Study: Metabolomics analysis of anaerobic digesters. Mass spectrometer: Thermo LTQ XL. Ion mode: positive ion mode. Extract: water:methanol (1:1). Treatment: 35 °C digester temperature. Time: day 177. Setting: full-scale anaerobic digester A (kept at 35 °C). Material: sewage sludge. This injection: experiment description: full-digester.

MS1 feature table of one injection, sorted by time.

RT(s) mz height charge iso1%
485 79.989 4.1e5 1 2
485 146.095 9.8e3 - -
486 423.777 1.2e4 - -
486 97.076 1.1e4 - -
486 105.042 1.0e4 - -
486 189.032 9.3e3 - -
486 295.165 8.2e3 - -
487 268.097 2.5e4 - -
487 433.740 1.1e4 - -
487 475.324 1.0e4 - -
487 123.096 8.8e3 - -
488 64.015 2.4e5 - -
488 165.109 1.5e5 - -
488 202.180 3.4e4 - -
488 454.346 1.6e4 - -
488 717.488 7.4e3 - -
490 100.112 1.2e4 - -
490 96.921 8.3e3 - -
490 124.088 8.1e3 - -
490 358.367 8.0e3 - -
491 79.989 4.1e5 - -
491 64.015 2.4e5 - -
491 176.139 5.1e4 - -
491 109.076 1.7e4 - -
491 104.992 1.2e4 - -
491 391.283 9.0e3 - -
491 107.055 8.0e3 - -
491 232.144 8.0e3 - -
492 445.287 2.3e4 2 46
492 409.259 1.3e4 - -
492 180.138 8.9e3 - -
493 274.237 9.4e3 - -
493 60.057 9.3e3 - -
494 104.992 1.8e4 - -
494 164.118 1.8e4 - -
494 59.059 1.3e4 - -
494 166.112 1.2e4 - -
494 455.752 1.1e4 - -
494 79.989 4.0e5 - -
494 114.892 7.7e3 - -
494 438.379 7.7e3 - -
495 64.015 2.2e5 - -
495 455.754 1.0e4 - -
496 79.989 4.3e5 - -
496 230.248 8.1e3 - -
498 458.297 2.7e4 1 30
498 286.105 1.3e4 - -
499 60.044 3.4e5 - -
499 87.091 8.0e3 - -
499 107.055 7.8e3 - -
499 73.076 7.5e3 - -
500 150.094 1.0e4 - -
500 164.049 1.0e4 - -
500 267.172 9.4e3 - -
501 467.300 1.9e4 2 65
501 212.087 1.4e4 - -
501 232.173 9.1e3 - -
502 117.113 5.9e4 - -
502 123.089 2.3e4 - -
502 164.116 1.9e4 - -
502 293.127 1.3e4 - -
502 477.765 1.2e4 - -
502 335.037 1.2e4 - -
503 64.015 2.3e5 - -
503 333.042 1.4e5 - -
503 431.272 1.1e4 - -
503 408.953 7.7e3 - -
503 253.085 1.8e4 - -
503 263.178 9.0e3 - -
504 146.099 1.0e4 - -
504 98.975 9.6e3 - -
505 165.109 1.8e5 - -
505 489.815 1.3e4 - -
505 345.170 1.0e4 - -
505 453.285 9.7e3 - -
505 401.275 9.2e3 - -
505 503.376 7.6e3 - -
506 118.086 1.1e5 - -
506 287.116 1.1e5 - -
506 74.096 8.3e4 - -
506 176.139 7.9e4 - -
506 286.119 3.4e4 - -
506 325.072 1.4e4 - -
506 488.229 7.5e3 - -
507 350.068 7.3e4 - -
507 334.045 1.6e4 - -
507 164.140 1.2e4 - -
507 267.171 1.2e4 - -
507 444.281 1.1e4 - -
507 355.024 1.1e4 - -
507 164.098 1.1e4 - -
507 107.055 1.1e4 - -
507 165.115 9.5e3 - -
507 164.122 9.5e3 - -
507 346.163 7.5e3 - -
508 231.170 5.1e4 - -
508 370.998 2.3e4 - -
508 109.076 2.2e4 - -
508 178.125 2.0e4 - -
508 701.495 1.2e4 - -
508 164.079 1.2e4 - -
508 286.123 1.0e4 - -
508 83.060 9.8e3 - -
508 685.486 9.6e3 - -
509 489.313 2.0e4 - -
509 146.980 7.8e3 - -
510 235.074 4.4e4 - -
510 499.778 1.9e4 2 31
510 104.107 1.2e4 - -
510 129.102 9.4e3 - -
511 64.015 2.5e5 - -
511 117.113 1.0e5 - -
511 146.093 1.7e4 - -
511 266.157 1.4e4 - -
512 120.966 3.6e4 - -
512 326.067 1.2e4 - -
512 97.076 8.3e3 - -
513 153.089 7.0e4 - -
513 59.061 3.7e4 - -
513 314.280 2.6e4 - -
513 114.091 1.7e4 - -
513 331.234 1.7e4 - -
514 101.071 4.5e5 - -
514 243.287 8.9e3 - -
514 60.057 8.0e3 - -
515 117.113 1.4e5 - -
515 511.326 1.7e4 - -
515 528.374 1.1e4 - -
515 302.207 1.0e4 - -
515 82.970 8.3e3 - -
516 382.028 7.7e3 - -
518 521.791 1.5e4 - -
518 138.938 8.7e3 - -
519 287.116 1.2e5 - -
519 165.109 8.6e4 - -
519 155.087 2.4e4 - -
519 268.103 1.8e4 - -
519 511.828 1.3e4 - -
519 79.029 8.2e3 - -
520 105.041 9.0e3 - -
520 475.298 8.1e3 - -
520 141.005 7.6e3 - -
521 60.057 1.4e4 - -
521 112.895 1.3e4 - -
521 414.322 1.1e4 - -
522 166.085 2.5e4 - -
522 325.071 1.3e4 - -
522 507.775 9.7e3 - -
523 286.119 2.8e4 - -
523 533.339 1.6e4 2 57
523 332.217 1.2e4 - -
523 497.311 8.0e3 - -
524 114.091 1.4e4 - -
525 81.987 2.3e4 - -
525 286.108 1.3e4 - -
525 499.373 1.2e4 - -
525 543.803 1.1e4 - -
525 316.222 1.0e4 - -
527 200.023 4.0e5 - -
527 391.283 9.4e3 - -
527 182.031 8.1e3 - -
527 207.159 7.3e3 - -
528 64.015 3.0e5 - -
528 117.113 1.0e5 - -
528 60.057 1.7e4 - -
528 334.045 8.3e3 - -
529 153.032 1.8e4 - -
529 217.154 1.3e4 - -
529 555.352 9.9e3 - -
530 74.096 9.8e4 - -
530 126.021 4.8e4 - -
530 555.854 1.2e4 - -
531 268.096 2.4e4 - -
531 325.072 1.7e4 - -
531 565.817 1.3e4 - -
531 143.048 1.0e4 - -
531 318.202 9.7e3 - -
531 83.060 7.3e3 - -
531 64.015 3.3e5 - -
531 81.044 9.7e3 - -
531 247.166 7.8e3 - -
534 60.044 2.8e5 - -
534 96.921 1.4e4 - -
534 587.831 1.1e4 - -
534 98.975 1.0e4 - -
535 104.992 2.1e4 - -
535 268.103 1.8e4 - -
535 364.090 1.0e4 - -
535 129.102 1.0e4 - -
535 273.030 8.1e3 - -
536 81.987 2.7e4 - -
537 64.015 3.6e5 - -
537 60.044 3.3e5 - -
537 164.106 3.3e4 - -
537 286.107 1.8e4 - -
537 577.365 1.1e4 - -
538 165.109 7.8e4 - -
538 312.264 1.4e4 - -
538 105.042 1.2e4 - -
538 338.967 1.1e4 - -
